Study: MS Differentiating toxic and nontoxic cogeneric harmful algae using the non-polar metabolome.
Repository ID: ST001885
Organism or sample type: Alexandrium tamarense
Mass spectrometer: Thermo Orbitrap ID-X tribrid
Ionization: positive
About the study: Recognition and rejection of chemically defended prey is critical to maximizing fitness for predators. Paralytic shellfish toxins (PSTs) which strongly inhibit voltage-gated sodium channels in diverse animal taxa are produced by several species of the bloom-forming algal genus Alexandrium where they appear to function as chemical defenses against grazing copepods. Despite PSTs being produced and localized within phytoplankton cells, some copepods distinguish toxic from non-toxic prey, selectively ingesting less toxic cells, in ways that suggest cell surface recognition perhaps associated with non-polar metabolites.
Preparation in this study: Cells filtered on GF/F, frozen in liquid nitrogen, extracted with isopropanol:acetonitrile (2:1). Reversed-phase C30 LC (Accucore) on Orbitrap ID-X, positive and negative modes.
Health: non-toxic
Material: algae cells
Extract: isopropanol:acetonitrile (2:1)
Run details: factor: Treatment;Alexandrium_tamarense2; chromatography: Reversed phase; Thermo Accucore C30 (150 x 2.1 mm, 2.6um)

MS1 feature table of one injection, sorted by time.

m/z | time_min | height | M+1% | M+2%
910.677 | 5.53 | 1.5e6 | 66 | -
996.729 | 5.53 | 6.0e5 | - | -
792.575 | 5.53 | 1.9e6 | 50 | 19
994.771 | 5.53 | 8.9e5 | 72 | 18
976.703 | 5.53 | 7.9e5 | - | -
478.389 | 5.54 | 1.4e6 | 33 | -
980.755 | 5.54 | 1.3e6 | 71 | 20
1058.802 | 5.54 | 6.0e5 | 67 | -
492.405 | 5.55 | 7.5e5 | 31 | -
436.342 | 5.56 | 1.5e6 | - | -
733.609 | 5.57 | 1.8e6 | 47 | 12
413.266 | 5.58 | 7.8e5 | 25 | -
840.573 | 5.58 | 7.7e5 | - | -
523.472 | 5.61 | 1.3e6 | 34 | -
631.452 | 5.61 | 7.0e5 | 32 | -
558.509 | 5.62 | 3.0e6 | 38 | 7
1098.985 | 5.62 | 1.1e6 | 63 | 21
952.703 | 5.62 | 1.0e6 | 68 | -
900.693 | 5.63 | 5.6e5 | 87 | -
808.608 | 5.64 | 7.3e5 | 49 | -
800.604 | 5.64 | 6.4e5 | - | -
550.491 | 5.65 | 9.2e5 | - | -
1125.000 | 5.65 | 6.7e5 | 84 | 36
898.657 | 5.65 | 5.9e5 | 53 | -
1129.956 | 5.65 | 4.0e6 | 87 | 35
900.672 | 5.66 | 8.9e5 | 66 | -
1497.171 | 5.66 | 7.2e5 | 88 | -
638.572 | 5.66 | 6.5e5 | 46 | -
549.488 | 5.67 | 3.4e6 | - | -
1151.016 | 5.67 | 2.3e6 | 70 | 23
339.289 | 5.67 | 8.0e5 | - | -
657.468 | 5.67 | 7.1e5 | 30 | -
285.242 | 5.67 | 7.0e5 | - | -
1326.866 | 5.67 | 6.1e5 | 123 | -
920.697 | 5.68 | 2.5e6 | - | -
832.607 | 5.68 | 1.8e6 | 43 | 13
1048.000 | 5.68 | 1.4e6 | 50 | 25
567.498 | 5.68 | 7.9e5 | 21 | -
605.454 | 5.68 | 6.2e5 | - | -
926.708 | 5.68 | 6.0e5 | 76 | -
892.666 | 5.69 | 6.7e5 | 65 | -
673.588 | 5.69 | 6.3e5 | 66 | -
1069.982 | 5.69 | 5.7e5 | - | -
994.713 | 5.70 | 2.8e6 | 67 | -
715.527 | 5.70 | 2.6e6 | 50 | 12
918.682 | 5.70 | 1.2e6 | - | -
526.567 | 5.70 | 1.0e6 | 38 | -
962.011 | 5.70 | 9.4e5 | 69 | 30
868.666 | 5.70 | 8.5e5 | 64 | -
999.669 | 5.70 | 7.0e5 | - | -
1018.713 | 5.70 | 6.9e5 | 63 | -
929.706 | 5.70 | 6.3e5 | - | -
507.525 | 5.71 | 2.0e6 | 42 | 7
921.701 | 5.71 | 1.4e6 | 37 | -
1205.987 | 5.71 | 1.0e6 | 87 | 48
1232.003 | 5.71 | 9.8e5 | 79 | -
738.603 | 5.71 | 9.3e5 | 45 | -
871.787 | 5.71 | 6.4e5 | 63 | -
173.449 | 5.71 | 6.0e5 | - | -
582.630 | 5.72 | 4.3e6 | 42 | 8
639.496 | 5.72 | 3.0e6 | 30 | 6
938.708 | 5.72 | 1.4e6 | 59 | -
594.630 | 5.72 | 9.0e5 | 41 | -
928.723 | 5.72 | 8.5e5 | 74 | 32
1022.744 | 5.72 | 8.0e5 | 60 | 21
1008.786 | 5.72 | 6.9e5 | 68 | -
758.593 | 5.72 | 6.6e5 | 43 | -
1058.802 | 5.73 | 4.8e6 | 73 | 27
665.512 | 5.73 | 4.4e6 | 46 | 8
1016.755 | 5.73 | 2.6e6 | 67 | 28
688.588 | 5.73 | 1.2e6 | 56 | -
643.530 | 5.73 | 7.3e5 | 62 | -
928.703 | 5.73 | 7.2e5 | - | -
848.640 | 5.73 | 6.6e5 | 61 | -
608.645 | 5.73 | 5.7e5 | - | -
733.609 | 5.74 | 2.5e6 | 49 | 14
755.591 | 5.74 | 1.3e6 | 61 | 13
1072.817 | 5.75 | 3.2e6 | 71 | 32
849.517 | 5.75 | 3.1e6 | 70 | 18
936.621 | 5.75 | 6.8e5 | 65 | -
962.708 | 5.75 | 6.6e5 | 72 | -
766.577 | 5.76 | 3.3e6 | 60 | 16
970.713 | 5.76 | 2.1e6 | 57 | 8
907.522 | 5.76 | 1.3e6 | 72 | 22
912.692 | 5.76 | 1.3e6 | 61 | 26
993.679 | 5.76 | 9.7e5 | 59 | -
942.549 | 5.76 | 9.2e5 | 38 | -
998.744 | 5.76 | 8.3e5 | 63 | -
778.667 | 5.76 | 8.2e5 | - | -
1026.653 | 5.76 | 1.5e6 | 87 | 29
938.541 | 5.76 | 1.2e6 | - | -
1040.669 | 5.76 | 1.0e6 | 76 | 32
975.668 | 5.76 | 5.8e5 | 73 | 30
961.530 | 5.76 | 5.6e5 | 66 | 19
982.771 | 5.77 | 1.5e6 | 67 | 22
996.786 | 5.77 | 1.1e6 | 62 | 17
707.593 | 5.77 | 1.1e6 | 42 | 14
940.724 | 5.77 | 9.4e5 | 60 | 23
686.572 | 5.78 | 3.2e6 | 44 | 12
771.533 | 5.78 | 5.9e5 | 53 | -
794.608 | 5.79 | 6.8e5 | 57 | 16
630.582 | 5.79 | 6.4e5 | - | -
956.755 | 5.79 | 6.0e5 | 57 | -
1066.770 | 5.80 | 4.3e6 | 76 | 27
1043.695 | 5.80 | 1.7e6 | 70 | 28
560.504 | 5.80 | 6.5e5 | - | -
588.535 | 5.81 | 7.8e5 | 40 | -
566.551 | 5.81 | 7.5e5 | 35 | -
806.591 | 5.83 | 6.1e5 | 39 | -
979.722 | 5.83 | 6.1e5 | - | -
672.593 | 5.84 | 2.1e6 | 55 | 13
812.619 | 5.84 | 6.6e5 | 62 | -
904.703 | 5.84 | 6.3e5 | 68 | -
649.517 | 5.85 | 2.1e6 | 49 | 11
758.222 | 5.86 | 2.9e6 | 56 | 37
568.530 | 5.86 | 2.0e6 | 34 | 7
616.551 | 5.86 | 8.0e5 | 37 | -
545.454 | 5.86 | 6.9e5 | 32 | -
614.514 | 5.86 | 5.7e5 | 42 | -
523.472 | 5.87 | 2.0e6 | 33 | 8
683.483 | 5.87 | 6.3e5 | 50 | -
1208.003 | 5.88 | 2.8e6 | 90 | 38
575.503 | 5.88 | 2.1e6 | 41 | 8
638.572 | 5.88 | 1.2e6 | 49 | 8
540.499 | 5.88 | 1.1e6 | 35 | -
313.274 | 5.88 | 5.8e5 | - | -
974.539 | 5.89 | 9.5e5 | 63 | 19
507.525 | 5.89 | 5.9e5 | 40 | -
954.718 | 5.90 | 7.1e5 | - | -
636.556 | 5.93 | 4.5e6 | 43 | 9
630.582 | 5.93 | 7.2e5 | - | -
588.535 | 5.93 | 6.7e5 | - | -
436.342 | 5.94 | 1.6e6 | 34 | -
641.512 | 5.94 | 1.1e6 | 50 | 11
1020.729 | 5.95 | 1.0e6 | 76 | -
413.266 | 5.96 | 6.6e5 | - | -
762.603 | 5.97 | 2.0e6 | 52 | 16
916.724 | 5.99 | 3.0e6 | 67 | 16
893.648 | 5.99 | 1.4e6 | 54 | 16
888.692 | 6.00 | 3.6e6 | 56 | 17
972.786 | 6.00 | 3.6e6 | 65 | 23
560.504 | 6.01 | 7.0e5 | 43 | -
660.556 | 6.02 | 2.1e6 | 44 | 11
629.550 | 6.04 | 1.4e6 | 36 | -
870.682 | 6.04 | 6.5e5 | 61 | 15
351.253 | 6.04 | 6.4e5 | 25 | -
966.739 | 6.08 | 4.6e6 | 61 | 20
943.663 | 6.08 | 1.9e6 | 64 | 23
982.771 | 6.08 | 1.8e6 | 64 | 17
996.786 | 6.08 | 1.1e6 | 70 | 19
912.693 | 6.08 | 1.0e6 | 65 | -
614.514 | 6.08 | 5.5e5 | 47 | -
615.496 | 6.11 | 9.1e5 | 49 | -
907.663 | 6.12 | 7.0e5 | 68 | 18
1244.039 | 6.12 | 6.1e5 | 92 | 44
930.739 | 6.13 | 1.0e6 | 49 | 16
902.708 | 6.13 | 9.5e5 | 61 | 17
1280.075 | 6.13 | 9.3e5 | 87 | 42
1110.833 | 6.13 | 9.0e5 | 74 | 25
1040.755 | 6.13 | 8.5e5 | 72 | 31
1124.849 | 6.13 | 6.6e5 | 73 | -
568.566 | 6.14 | 5.1e6 | 44 | 7
610.541 | 6.14 | 1.9e6 | 43 | 9
952.702 | 6.14 | 6.8e5 | - | -
892.666 | 6.14 | 6.1e5 | - | -
590.548 | 6.14 | 6.0e5 | 35 | -
832.606 | 6.17 | 2.7e6 | 48 | 13
918.682 | 6.17 | 8.3e5 | - | -
610.625 | 6.17 | 7.8e5 | 35 | -
820.607 | 6.18 | 7.2e5 | 55 | 16
953.706 | 6.18 | 5.6e5 | - | -
922.713 | 6.18 | 5.5e5 | - | -
565.567 | 6.19 | 3.1e6 | 42 | 7
970.580 | 6.19 | 1.8e6 | 48 | 12
989.561 | 6.19 | 1.1e6 | 67 | 22
966.572 | 6.20 | 3.0e6 | - | -
666.687 | 6.20 | 2.4e6 | 48 | 10
652.672 | 6.20 | 2.1e6 | 46 | 9
952.724 | 6.20 | 1.5e6 | 62 | 15
957.679 | 6.20 | 1.0e6 | 62 | 21
996.729 | 6.20 | 9.7e5 | 70 | -
907.522 | 6.20 | 9.5e5 | 77 | -
980.734 | 6.20 | 7.8e5 | - | -
736.588 | 6.20 | 6.5e5 | 49 | -
1057.686 | 6.20 | 6.0e5 | 39 | -
854.687 | 6.20 | 5.8e5 | - | -
904.702 | 6.20 | 5.6e5 | - | -
636.556 | 6.21 | 3.1e6 | 46 | 9
950.687 | 6.21 | 6.1e5 | 68 | -
1036.818 | 6.21 | 5.9e5 | 84 | 28
641.512 | 6.21 | 5.6e5 | 47 | -
830.687 | 6.22 | 1.6e6 | 55 | 17
1046.744 | 6.22 | 1.6e6 | 79 | -
980.755 | 6.22 | 1.3e6 | 63 | 7
760.609 | 6.22 | 1.3e6 | 50 | 55
1074.776 | 6.22 | 7.0e5 | - | -
844.703 | 6.23 | 9.7e5 | 69 | 22
788.640 | 6.23 | 6.6e5 | 70 | -
1000.760 | 6.23 | 5.6e5 | - | -
778.598 | 6.24 | 6.1e5 | 45 | 15
